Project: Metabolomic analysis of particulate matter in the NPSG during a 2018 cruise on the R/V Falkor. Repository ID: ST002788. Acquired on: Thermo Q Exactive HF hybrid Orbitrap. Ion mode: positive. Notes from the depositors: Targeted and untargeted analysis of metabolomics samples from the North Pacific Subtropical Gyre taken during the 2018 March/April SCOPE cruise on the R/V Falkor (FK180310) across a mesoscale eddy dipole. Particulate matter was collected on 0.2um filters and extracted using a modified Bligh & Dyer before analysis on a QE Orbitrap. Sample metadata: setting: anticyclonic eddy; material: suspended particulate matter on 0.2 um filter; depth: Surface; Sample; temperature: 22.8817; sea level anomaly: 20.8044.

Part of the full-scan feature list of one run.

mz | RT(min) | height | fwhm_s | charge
141.091 | 13.94 | 2.2e5 | 532 | -
280.263 | 13.94 | 1.9e5 | 5 | -
226.976 | 13.94 | 1.4e5 | 38 | 3
243.123 | 13.94 | 1.3e5 | 266 | -
253.143 | 13.94 | 1.1e5 | 264 | -
258.955 | 13.94 | 1.0e5 | 73 | -
274.274 | 13.94 | 1.0e5 | 6 | -
290.196 | 13.94 | 8.0e4 | 202 | -
146.081 | 13.94 | 7.9e4 | 187 | -
201.963 | 13.94 | 7.9e4 | 36 | -
310.310 | 13.94 | 7.5e4 | 24 | -
332.207 | 13.94 | 7.4e4 | 140 | -
334.222 | 13.94 | 7.1e4 | 139 | -
306.155 | 13.94 | 6.1e4 | 83 | -
151.148 | 13.94 | 5.9e4 | 106 | -
152.107 | 13.94 | 5.8e4 | 146 | -
223.097 | 13.94 | 5.7e4 | 94 | -
130.967 | 13.94 | 5.6e4 | 334 | -
173.081 | 13.94 | 5.4e4 | 239 | -
285.030 | 13.94 | 5.4e4 | 15 | -
401.869 | 13.94 | 5.2e4 | 17 | -
394.244 | 13.94 | 5.1e4 | 232 | -
183.953 | 13.94 | 5.1e4 | 20 | -
142.123 | 13.94 | 5.0e4 | 91 | -
364.197 | 13.94 | 5.0e4 | 76 | -
418.243 | 13.94 | 4.8e4 | 19 | -
290.269 | 13.94 | 4.5e4 | 6 | -
119.069 | 13.94 | 4.5e4 | 27 | -
297.170 | 13.94 | 4.3e4 | 12 | -
251.164 | 13.94 | 4.2e4 | 5 | -
224.128 | 13.94 | 4.1e4 | 12 | -
360.238 | 13.94 | 4.1e4 | 9 | -
350.181 | 13.94 | 4.0e4 | 15 | -
174.113 | 13.95 | 6.4e4 | 166 | -
163.112 | 13.95 | 5.8e4 | 135 | -
163.075 | 13.95 | 5.4e4 | 288 | -
253.180 | 13.95 | 4.5e4 | 20 | -
84.045 | 13.95 | 4.1e4 | 8 | -
91.543 | 14.00 | 5.2e4 | 15 | -
207.138 | 14.00 | 4.2e4 | 8 | -
143.154 | 14.00 | 4.0e4 | 27 | -
218.139 | 14.01 | 6.5e4 | 239 | -
199.181 | 14.01 | 3.8e4 | 25 | -
137.060 | 14.03 | 4.6e4 | 64 | -
195.025 | 14.07 | 1.2e5 | 33 | -
184.030 | 14.10 | 1.8e5 | 199 | -
140.082 | 14.12 | 4.4e4 | 41 | -
408.259 | 14.12 | 3.9e4 | 13 | -
110.009 | 14.12 | 3.8e4 | 5 | -
344.916 | 14.14 | 5.6e4 | 65 | -
91.030 | 14.15 | 5.0e4 | 135 | -
310.311 | 14.15 | 3.9e4 | 8 | -
225.148 | 14.18 | 4.1e4 | 33 | -
282.970 | 14.23 | 1.2e5 | 104 | -
103.087 | 14.23 | 5.2e4 | 92 | -
177.055 | 14.23 | 4.0e4 | 27 | -
228.131 | 14.23 | 3.9e4 | 9 | -
124.038 | 14.24 | 1.9e5 | 343 | -
150.121 | 14.26 | 3.8e4 | 12 | -
360.238 | 14.29 | 5.0e4 | 29 | -
374.217 | 14.29 | 4.1e4 | 27 | -
360.202 | 14.29 | 4.0e4 | 10 | -
178.123 | 14.29 | 3.9e4 | 10 | -
207.073 | 14.32 | 5.0e4 | 312 | -
165.064 | 14.35 | 8.3e4 | 13 | -
280.176 | 14.35 | 4.2e4 | 78 | -
116.071 | 14.37 | 1.3e5 | 607 | -
133.097 | 14.37 | 5.4e4 | 26 | -
113.096 | 14.37 | 5.3e4 | 83 | -
173.117 | 14.37 | 4.1e4 | 6 | -
251.128 | 14.37 | 4.1e4 | 36 | -
256.263 | 14.37 | 3.9e4 | 22 | -
105.954 | 14.37 | 3.9e4 | 6 | -
90.526 | 14.38 | 4.5e4 | 15 | -
227.212 | 14.38 | 4.3e4 | 8 | -
272.185 | 14.38 | 3.8e4 | 7 | -
198.149 | 14.40 | 4.1e4 | 44 | -
292.139 | 14.40 | 4.0e4 | 12 | -
390.249 | 14.41 | 4.8e4 | 50 | -
279.159 | 14.41 | 3.8e4 | 14 | -
223.945 | 14.43 | 3.2e5 | 4 | -
163.033 | 14.43 | 1.9e5 | 17 | -
64.017 | 14.43 | 1.9e5 | 4 | -
272.970 | 14.43 | 1.2e5 | 4 | -
241.943 | 14.43 | 8.2e4 | 100 | -
127.087 | 14.43 | 7.4e4 | 159 | -
80.980 | 14.43 | 6.4e4 | 80 | -
149.060 | 14.43 | 5.6e4 | 316 | -
281.936 | 14.43 | 5.5e4 | 36 | -
179.143 | 14.43 | 4.7e4 | 45 | -
172.097 | 14.44 | 5.1e4 | 77 | -
311.185 | 14.44 | 4.1e4 | 23 | -
187.144 | 14.47 | 4.5e4 | 37 | -
166.098 | 14.47 | 4.2e4 | 79 | -
83.050 | 14.47 | 4.2e4 | 39 | -
125.045 | 14.50 | 2.3e5 | 344 | -
167.067 | 14.50 | 1.1e5 | 318 | -
350.181 | 14.50 | 4.7e4 | 83 | -
175.112 | 14.50 | 4.0e4 | 6 | -
259.118 | 14.50 | 3.9e4 | 13 | -
316.212 | 14.52 | 6.1e4 | 154 | -
214.144 | 14.52 | 4.6e4 | 39 | -
325.201 | 14.52 | 4.5e4 | 11 | -
122.072 | 14.53 | 5.8e4 | 41 | -
167.143 | 14.53 | 4.8e4 | 55 | -
178.123 | 14.53 | 4.3e4 | 5 | -
91.543 | 14.53 | 4.1e4 | 13 | -
362.217 | 14.55 | 1.2e5 | 276 | -
232.191 | 14.55 | 4.0e4 | 49 | -
207.138 | 14.55 | 3.9e4 | 12 | -
106.087 | 14.57 | 7.7e4 | 377 | -
229.107 | 14.57 | 4.9e4 | 17 | -
299.149 | 14.57 | 4.7e4 | 20 | -
153.127 | 14.57 | 4.3e4 | 91 | -
184.105 | 14.57 | 4.3e4 | 18 | -
302.160 | 14.58 | 5.5e4 | 163 | -
115.557 | 14.58 | 4.3e4 | 14 | -
436.254 | 14.58 | 4.1e4 | 30 | -
196.133 | 14.60 | 4.4e4 | 64 | -
196.097 | 14.60 | 3.8e4 | 6 | -
166.071 | 14.61 | 1.4e5 | 344 | -
340.960 | 14.61 | 4.0e4 | 59 | -
283.971 | 14.63 | 3.9e4 | 25 | -
418.244 | 14.63 | 3.9e4 | 25 | -
156.102 | 14.64 | 5.6e4 | 306 | -
308.207 | 14.64 | 3.8e4 | 151 | -
127.112 | 14.66 | 4.3e4 | 157 | -
341.196 | 14.66 | 4.0e4 | 89 | -
201.963 | 14.66 | 3.8e4 | 21 | -
105.954 | 14.67 | 4.5e4 | 27 | -
297.170 | 14.67 | 4.3e4 | 32 | -
292.139 | 14.67 | 3.8e4 | 24 | -
261.133 | 14.69 | 3.8e4 | 57 | -
90.526 | 14.70 | 4.8e4 | 15 | -
140.082 | 14.70 | 3.9e4 | 24 | -
126.035 | 14.70 | 3.8e4 | 18 | -
165.064 | 14.72 | 7.8e4 | 21 | -
83.086 | 14.72 | 3.9e4 | 15 | -
242.139 | 14.73 | 3.9e4 | 31 | -
198.149 | 14.75 | 4.7e4 | 81 | -
173.117 | 14.75 | 4.2e4 | 21 | -
220.118 | 14.76 | 4.3e4 | 15 | -
246.134 | 14.76 | 3.9e4 | 78 | -
383.400 | 14.76 | 3.9e4 | 14 | -
374.217 | 14.78 | 5.0e4 | 22 | -
304.212 | 14.79 | 4.2e4 | 48 | -
366.212 | 14.79 | 4.2e4 | 38 | -
152.082 | 14.79 | 4.0e4 | 16 | -
360.202 | 14.81 | 4.5e4 | 66 | -
281.936 | 14.89 | 4.9e4 | 19 | -
96.045 | 14.89 | 4.5e4 | 88 | -
199.181 | 14.89 | 4.0e4 | 15 | -
128.954 | 14.90 | 4.4e4 | 7 | -
144.052 | 14.90 | 4.0e4 | 37 | -
138.028 | 14.92 | 8.4e4 | 288 | -
249.185 | 14.93 | 3.9e4 | 26 | -
310.310 | 14.95 | 3.9e4 | 26 | -
352.233 | 14.96 | 5.9e4 | 279 | -
304.977 | 14.96 | 4.1e4 | 21 | -
350.965 | 14.96 | 3.9e4 | 16 | -
87.056 | 14.98 | 4.2e4 | 34 | -
178.123 | 14.98 | 4.0e4 | 21 | -
173.117 | 15.01 | 4.3e4 | 35 | -
232.118 | 15.02 | 4.1e4 | 77 | -
140.067 | 15.05 | 3.8e4 | 10 | -
364.197 | 15.10 | 4.8e4 | 7 | -
183.034 | 15.10 | 4.0e4 | 25 | -
311.185 | 15.10 | 3.8e4 | 61 | -
191.107 | 15.11 | 4.3e4 | 13 | -
390.212 | 15.14 | 4.1e4 | 14 | -
91.543 | 15.19 | 4.0e4 | 31 | -
115.557 | 15.19 | 4.0e4 | 6 | -
106.038 | 15.21 | 3.9e4 | 15 | -
109.076 | 15.22 | 5.5e4 | 178 | -
266.160 | 15.25 | 3.9e4 | 28 | -
242.020 | 15.27 | 4.1e4 | 9 | -
199.181 | 15.27 | 4.0e4 | 50 | -
304.212 | 15.28 | 4.3e4 | 28 | -
83.050 | 15.30 | 3.9e4 | 16 | -
330.191 | 15.36 | 4.1e4 | 8 | -
364.197 | 15.37 | 4.9e4 | 131 | -
177.055 | 15.37 | 4.3e4 | 25 | -
62.982 | 15.40 | 1.3e5 | 4 | -
128.954 | 15.40 | 1.0e5 | 4 | -
123.965 | 15.43 | 4.4e4 | 21 | -
245.139 | 15.43 | 4.1e4 | 60 | -
165.064 | 15.45 | 8.0e4 | 14 | -
224.128 | 15.45 | 3.9e4 | 45 | -
99.532 | 15.46 | 4.1e4 | 14 | -
227.018 | 15.50 | 1.5e5 | 311 | -
241.155 | 15.50 | 4.4e4 | 57 | -
229.107 | 15.50 | 4.0e4 | 57 | -
130.159 | 15.51 | 5.6e4 | 298 | -
142.048 | 15.53 | 4.2e4 | 20 | -
95.050 | 15.54 | 7.6e4 | 46 | -
313.143 | 15.54 | 5.1e4 | 191 | -
406.244 | 15.54 | 4.9e4 | 207 | -
165.128 | 15.54 | 4.6e4 | 69 | -
91.543 | 15.54 | 4.4e4 | 25 | -
170.068 | 15.56 | 3.5e5 | 23 | 2
364.233 | 15.57 | 9.7e4 | 220 | -
179.074 | 15.57 | 6.0e4 | 19 | -
277.111 | 15.57 | 4.9e4 | 15 | -
244.191 | 15.57 | 4.4e4 | 14 | -
113.096 | 15.57 | 4.3e4 | 41 | -
142.123 | 15.57 | 4.2e4 | 20 | -
178.123 | 15.57 | 4.0e4 | 19 | -
360.238 | 15.57 | 4.0e4 | 40 | -
350.217 | 15.59 | 1.0e5 | 224 | -
98.069 | 15.59 | 5.2e4 | 91 | -
225.149 | 15.59 | 4.5e4 | 51 | -
179.143 | 15.59 | 4.0e4 | 231 | -
436.254 | 15.60 | 4.3e4 | 54 | -
63.064 | 15.62 | 8.1e4 | 370 | -
420.259 | 15.63 | 5.2e4 | 194 | -
185.154 | 15.63 | 4.4e4 | 18 | -
126.103 | 15.63 | 3.8e4 | 16 | -
267.977 | 15.63 | 3.8e4 | 5 | -
95.049 | 15.65 | 7.8e4 | 6 | -
128.071 | 15.65 | 4.8e4 | 228 | -
167.143 | 15.66 | 4.0e4 | 41 | -
112.051 | 15.68 | 5.2e4 | 332 | -
258.134 | 15.68 | 4.9e4 | 183 | -
89.071 | 15.69 | 6.4e4 | 159 | -
207.138 | 15.69 | 3.9e4 | 6 | -
143.070 | 15.71 | 5.1e4 | 313 | -
147.117 | 15.72 | 4.4e4 | 43 | -
294.155 | 15.72 | 4.2e4 | 18 | -
182.078 | 15.74 | 7.0e4 | 326 | -
183.033 | 15.74 | 4.4e4 | 196 | -
165.051 | 15.75 | 1.2e5 | 333 | -
97.040 | 15.75 | 4.0e4 | 90 | -
246.134 | 15.85 | 4.4e4 | 21 | -
171.959 | 15.85 | 3.9e4 | 30 | -
220.118 | 15.85 | 3.9e4 | 23 | -
390.249 | 15.86 | 3.8e4 | 5 | -
269.011 | 15.88 | 2.6e5 | 310 | -
144.052 | 15.88 | 4.5e4 | 219 | -
137.060 | 15.88 | 3.8e4 | 18 | -
292.139 | 15.88 | 3.8e4 | 26 | -
126.041 | 15.89 | 2.0e5 | 342 | -
280.176 | 15.89 | 4.3e4 | 55 | -
177.091 | 15.92 | 4.5e4 | 127 | -
236.953 | 15.92 | 4.4e4 | 13 | -
103.087 | 15.92 | 3.8e4 | 19 | -
207.138 | 15.94 | 4.0e4 | 13 | -
153.127 | 15.95 | 3.9e4 | 14 | -
142.123 | 15.97 | 4.4e4 | 212 | -
128.954 | 15.98 | 3.5e5 | 5 | -
304.212 | 16.01 | 4.0e4 | 40 | -
95.050 | 16.03 | 7.6e4 | 24 | -
147.113 | 16.03 | 4.3e4 | 39 | -
383.400 | 16.03 | 3.8e4 | 13 | -
141.139 | 16.04 | 4.0e4 | 137 | -
95.049 | 16.09 | 7.4e4 | 11 | -
167.071 | 16.09 | 5.3e4 | 46 | -
256.264 | 16.09 | 3.9e4 | 77 | -
126.035 | 16.10 | 3.9e4 | 42 | -
83.050 | 16.23 | 4.1e4 | 34 | -
177.055 | 16.23 | 4.0e4 | 74 | -
137.060 | 16.24 | 3.9e4 | 16 | -
200.042 | 16.27 | 1.1e5 | 259 | -
299.149 | 16.27 | 4.6e4 | 93 | -
117.102 | 16.27 | 4.4e4 | 13 | -
414.980 | 16.27 | 4.2e4 | 13 | -
95.049 | 16.29 | 7.2e4 | 11 | -
91.030 | 16.32 | 4.7e4 | 13 | -
180.044 | 16.33 | 2.8e5 | 312 | -
166.098 | 16.33 | 4.7e4 | 78 | -
167.071 | 16.35 | 5.1e4 | 16 | -
382.244 | 16.35 | 5.1e4 | 212 | -
225.149 | 16.35 | 3.8e4 | 90 | -
153.127 | 16.39 | 4.1e4 | 124 | -
269.175 | 16.42 | 4.8e4 | 47 | -
360.202 | 16.42 | 4.1e4 | 21 | -
220.118 | 16.44 | 4.4e4 | 39 | -
338.217 | 16.44 | 4.0e4 | 13 | -
246.134 | 16.46 | 4.0e4 | 25 | -
125.020 | 16.47 | 9.2e4 | 137 | -
324.202 | 16.53 | 9.5e4 | 292 | 1
97.040 | 16.53 | 4.4e4 | 198 | -
209.154 | 16.53 | 4.1e4 | 48 | -
214.144 | 16.53 | 3.9e4 | 14 | -
115.087 | 16.55 | 7.2e4 | 120 | -
62.982 | 16.55 | 3.8e4 | 15 | -
223.097 | 16.56 | 4.9e4 | 206 | -
316.176 | 16.56 | 4.0e4 | 77 | -
147.117 | 16.56 | 4.0e4 | 64 | -
95.050 | 16.58 | 7.9e4 | 18 | -
242.020 | 16.58 | 4.0e4 | 52 | -
143.107 | 16.58 | 3.9e4 | 87 | -
224.037 | 16.59 | 5.0e4 | 316 | -
103.087 | 16.59 | 4.7e4 | 191 | -
408.259 | 16.61 | 4.4e4 | 137 | -
198.009 | 16.62 | 8.7e4 | 211 | -
175.119 | 16.64 | 2.3e5 | 40 | -
241.155 | 16.64 | 4.4e4 | 47 | -
341.104 | 16.65 | 5.6e4 | 125 | -
172.097 | 16.65 | 4.0e4 | 126 | -
249.185 | 16.68 | 3.9e4 | 37 | -
83.018 | 16.71 | 6.0e4 | 337 | -
280.176 | 16.73 | 4.0e4 | 79 | -
141.006 | 16.76 | 9.4e4 | 98 | -
269.175 | 16.76 | 3.9e4 | 28 | -
240.022 | 16.78 | 1.4e5 | 239 | -
131.107 | 16.79 | 7.5e4 | 404 | -
201.039 | 16.85 | 1.4e5 | 306 | -
253.180 | 16.85 | 4.0e4 | 21 | -
179.054 | 16.85 | 3.8e4 | 38 | -
95.050 | 16.88 | 7.5e4 | 26 | -
167.071 | 16.88 | 3.8e4 | 16 | -
245.139 | 16.91 | 4.1e4 | 65 | -
126.035 | 16.94 | 4.2e4 | 45 | -
127.112 | 16.94 | 4.0e4 | 139 | -
134.999 | 16.94 | 3.8e4 | 28 | -
341.196 | 16.97 | 4.3e4 | 111 | -
167.071 | 16.97 | 4.2e4 | 33 | -
348.967 | 16.99 | 4.6e4 | 28 | -
165.064 | 17.05 | 6.3e4 | 17 | -
246.134 | 17.08 | 4.6e4 | 25 | -
352.197 | 17.08 | 4.6e4 | 98 | -
140.067 | 17.08 | 4.1e4 | 14 | -
241.019 | 17.10 | 1.6e5 | 252 | -
163.112 | 17.10 | 4.4e4 | 191 | -
216.005 | 17.14 | 5.2e4 | 125 | -
396.970 | 17.20 | 5.7e4 | 272 | -
437.997 | 17.25 | 4.0e4 | 118 | -
95.061 | 17.28 | 6.5e4 | 30 | -
96.056 | 17.28 | 4.1e4 | 8 | -
119.069 | 17.28 | 3.8e4 | 175 | -
62.982 | 17.30 | 1.4e5 | 5 | -
294.191 | 17.33 | 6.6e4 | 280 | -
91.543 | 17.33 | 5.6e4 | 206 | -
257.933 | 17.33 | 4.6e4 | 15 | -
147.117 | 17.33 | 4.2e4 | 36 | -
242.139 | 17.33 | 4.1e4 | 11 | -
177.055 | 17.34 | 4.0e4 | 74 | -
270.012 | 17.36 | 7.5e4 | 301 | -
284.988 | 17.36 | 5.9e4 | 178 | -
150.121 | 17.37 | 5.1e4 | 17 | -
95.050 | 17.39 | 8.6e4 | 82 | -
60.056 | 17.39 | 8.0e4 | 171 | -
352.980 | 17.40 | 4.8e4 | 174 | -
239.164 | 17.40 | 3.8e4 | 16 | -
314.997 | 17.42 | 1.3e5 | 311 | -
192.062 | 17.42 | 7.8e4 | 243 | -
98.069 | 17.42 | 4.2e4 | 183 | -
436.254 | 17.42 | 4.1e4 | 69 | -
233.981 | 17.43 | 5.6e4 | 128 | -
239.021 | 17.45 | 3.5e5 | 244 | -
226.021 | 17.45 | 1.4e5 | 309 | -
140.004 | 17.51 | 3.3e5 | 317 | -
408.259 | 17.51 | 4.9e4 | 36 | -
256.264 | 17.51 | 4.4e4 | 40 | -
199.006 | 17.53 | 9.9e4 | 267 | -
185.026 | 17.53 | 5.9e4 | 258 | -
232.984 | 17.56 | 4.5e4 | 199 | -
87.056 | 17.57 | 4.3e4 | 141 | -
414.981 | 17.66 | 5.3e4 | 57 | -
199.181 | 17.68 | 4.0e4 | 125 | -
122.072 | 17.71 | 5.4e4 | 280 | -
279.159 | 17.71 | 4.0e4 | 6 | -
231.983 | 17.77 | 1.9e5 | 222 | -
143.011 | 17.77 | 7.9e4 | 163 | -
183.138 | 17.88 | 3.8e4 | 104 | -
309.041 | 17.92 | 1.7e5 | 80 | -
314.002 | 17.92 | 1.4e5 | 314 | -
143.107 | 17.92 | 4.2e4 | 16 | -
242.020 | 17.92 | 4.0e4 | 106 | -
142.054 | 17.94 | 1.9e5 | 336 | -
153.033 | 17.95 | 9.5e4 | 240 | -
160.013 | 17.97 | 1.3e5 | 226 | -
159.016 | 17.97 | 1.1e5 | 318 | -
142.002 | 17.97 | 1.1e5 | 302 | -
156.983 | 17.98 | 7.3e4 | 203 | -
150.121 | 17.98 | 4.3e4 | 60 | -
157.980 | 18.05 | 9.0e4 | 197 | -
98.995 | 18.05 | 7.4e4 | 233 | -
176.026 | 18.05 | 5.8e4 | 173 | -
83.015 | 18.06 | 3.2e5 | 341 | -
118.035 | 18.06 | 3.1e5 | 290 | -
134.999 | 18.06 | 4.6e4 | 105 | -
406.244 | 18.08 | 4.0e4 | 35 | -
114.956 | 18.15 | 9.9e4 | 174 | -
367.094 | 18.17 | 1.3e5 | 40 | -
271.008 | 18.17 | 8.1e4 | 310 | -
253.965 | 18.17 | 7.6e4 | 104 | -
318.112 | 18.21 | 3.9e4 | 13 | -
190.956 | 18.24 | 8.8e4 | 189 | -
341.196 | 18.26 | 4.2e4 | 62 | -
157.028 | 18.29 | 9.0e4 | 253 | -
238.988 | 18.31 | 8.9e4 | 184 | -
165.064 | 18.31 | 6.1e4 | 24 | -
240.998 | 18.35 | 9.1e4 | 232 | -
352.197 | 18.35 | 3.9e4 | 14 | -
302.160 | 18.37 | 3.8e4 | 45 | -
171.959 | 18.40 | 6.1e4 | 136 | -
143.030 | 18.58 | 1.5e5 | 87 | -
96.045 | 18.60 | 4.4e4 | 224 | -
112.062 | 18.61 | 3.9e4 | 6 | -
